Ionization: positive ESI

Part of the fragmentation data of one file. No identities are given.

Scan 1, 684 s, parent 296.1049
m/z 121.065:0.169 147.081:0.054 164.071:0.041 202.108:0.035 215.143:0.307 220.118:0.060 260.201:1.000 278.139:0.032 278.211:0.550.

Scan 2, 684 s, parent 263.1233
m/z 136.940:0.038 138.938:1.000 140.936:0.505 140.942:0.067.

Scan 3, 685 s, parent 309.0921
m/z 144.102:1.000 287.196:0.028.

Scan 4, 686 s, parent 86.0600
m/z 84.911:1.000.

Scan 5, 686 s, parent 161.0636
m/z 126.086:0.099 126.100:0.038 127.089:0.023 155.084:0.053 155.111:1.000.

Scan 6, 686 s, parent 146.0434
m/z 96.081:0.532 118.967:0.462 141.983:0.084 142.086:1.000 142.123:0.040.

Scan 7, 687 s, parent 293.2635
m/z 214.056:1.000 272.150:0.030.

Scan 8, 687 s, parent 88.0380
m/z 86.060:0.035 86.097:1.000.

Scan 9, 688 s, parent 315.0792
m/z 84.081:0.080 98.096:0.037 130.050:0.031 130.086:0.369 143.118:0.140 161.128:1.000 174.038:0.031 254.149:0.150 272.160:0.169 290.170:0.357.

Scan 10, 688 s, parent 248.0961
m/z 142.086:0.082 143.089:0.113 148.087:0.042 189.114:0.045 230.141:0.347 230.158:1.000 230.248:0.213.

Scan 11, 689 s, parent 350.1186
m/z 165.966:0.038 202.944:0.053 207.988:0.120 218.939:0.708 246.934:1.000 246.993:0.021 306.007:0.217.

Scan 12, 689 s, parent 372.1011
m/z 137.069:0.039 179.090:0.246 180.074:0.043 197.101:0.578 266.111:0.082 284.868:0.049 290.122:0.042 308.133:0.429 309.117:0.066 326.143:1.000.
